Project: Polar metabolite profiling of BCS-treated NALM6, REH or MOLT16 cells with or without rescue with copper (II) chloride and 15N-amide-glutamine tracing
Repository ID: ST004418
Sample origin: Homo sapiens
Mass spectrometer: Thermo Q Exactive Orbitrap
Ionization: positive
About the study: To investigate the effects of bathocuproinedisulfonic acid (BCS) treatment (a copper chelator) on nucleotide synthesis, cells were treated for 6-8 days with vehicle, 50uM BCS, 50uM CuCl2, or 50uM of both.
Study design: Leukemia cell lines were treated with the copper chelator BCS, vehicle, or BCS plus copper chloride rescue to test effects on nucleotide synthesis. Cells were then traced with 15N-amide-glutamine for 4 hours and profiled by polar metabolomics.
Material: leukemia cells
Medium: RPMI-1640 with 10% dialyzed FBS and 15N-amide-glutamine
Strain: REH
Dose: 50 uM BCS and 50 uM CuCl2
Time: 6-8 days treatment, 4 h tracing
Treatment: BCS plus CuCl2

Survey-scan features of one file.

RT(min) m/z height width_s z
8.68 189.197 2.4e5 25 -
8.68 388.113 1.9e5 7 -
8.68 150.128 1.7e5 16 -
8.68 123.100 1.5e5 10 -
8.68 218.113 1.3e5 10 -
8.68 179.045 1.1e5 15 -
8.68 307.039 9.5e4 6 -
8.71 132.059 2.9e5 10 -
8.71 241.022 1.8e5 9 -
8.71 102.128 1.5e5 15 -
8.71 115.123 1.5e5 12 -
8.71 302.242 1.4e5 9 -
8.71 163.133 1.4e5 13 -
8.71 90.091 1.2e5 15 -
8.71 251.185 1.1e5 12 -
8.71 102.091 9.2e4 9 -
8.73 125.000 8.7e5 6 -
8.73 141.999 6.8e5 13 -
8.73 237.108 2.8e5 22 -
8.73 147.092 1.1e5 27 -
8.73 153.091 6.7e4 10 -
8.76 269.099 7.8e5 35 1
8.76 114.055 7.4e5 12 -
8.76 293.085 7.2e5 18 -
8.76 322.123 6.7e5 9 -
8.76 280.135 6.2e5 23 -
8.76 255.058 5.8e5 10 -
8.76 135.096 5.7e5 9 -
8.76 296.096 5.7e5 28 -
8.76 259.107 5.6e5 10 -
8.76 275.075 5.6e5 22 -
8.76 256.104 5.1e5 10 -
8.76 314.107 3.8e5 15 -
8.76 362.082 3.7e5 12 -
8.76 159.077 3.6e5 7 -
8.76 251.123 3.5e5 12 -
8.76 294.108 3.0e5 6 -
8.76 301.102 3.0e5 10 -
8.76 98.984 3.0e5 7 -
8.76 371.040 2.8e5 9 -
8.76 213.048 2.7e5 18 -
8.76 432.142 2.7e5 9 -
8.76 86.096 2.5e5 9 -
8.76 149.035 2.4e5 18 -
8.76 113.035 2.4e5 12 -
8.76 284.105 2.4e5 9 -
8.76 172.133 2.2e5 26 -
8.76 111.019 2.1e5 10 -
8.76 213.160 2.0e5 15 -
8.76 499.216 1.9e5 6 -
8.76 255.096 1.9e5 6 -
8.76 136.112 1.8e5 37 -
8.76 393.101 1.8e5 10 -
8.76 226.051 1.6e5 10 -
8.76 190.050 1.5e5 18 -
8.76 89.071 1.4e5 15 -
8.76 296.064 1.4e5 9 -
8.76 676.058 1.3e5 13 -
8.76 120.044 1.2e5 13 -
8.76 87.055 1.1e5 15 -
8.76 198.149 1.0e5 24 -
8.76 181.050 7.8e4 6 -
8.78 199.060 1.7e5 25 -
8.80 163.098 7.7e5 10 -
8.80 211.019 2.0e5 16 -
8.80 170.097 1.4e5 34 -
8.80 152.082 7.8e4 19 -
8.83 196.120 8.5e5 9 -
8.83 149.082 8.3e5 4 -
8.83 178.109 7.4e5 12 -
8.83 137.082 7.3e5 12 -
8.83 153.077 7.0e5 6 -
8.83 167.093 5.7e5 7 -
8.83 202.109 3.9e5 16 -
8.83 99.055 3.7e5 16 -
8.83 138.066 2.0e5 16 -
8.83 395.014 1.9e5 21 -
8.83 352.320 1.1e5 24 -
8.83 358.114 9.7e4 10 -
8.85 85.076 5.5e5 10 -
8.85 103.087 3.4e5 16 -
8.85 128.118 1.7e5 15 -
8.85 95.060 1.0e5 9 -
8.85 130.098 9.4e4 9 -
8.85 220.119 7.3e4 9 -
8.90 390.059 5.5e5 15 1
8.90 129.066 4.2e5 21 -
8.90 293.010 2.5e5 18 -
8.90 363.069 2.0e5 15 -
8.90 86.096 1.5e5 10 -
8.93 231.097 3.9e5 21 -
8.93 408.112 3.9e5 13 -
8.93 315.068 2.1e5 21 -
8.93 405.208 2.1e5 13 -
8.93 257.997 1.7e5 19 -
8.93 288.054 1.6e5 10 -
8.93 457.303 1.1e5 13 -
8.93 98.047 1.0e5 6 -
8.93 200.184 9.4e4 13 -
8.93 207.098 9.0e4 15 -
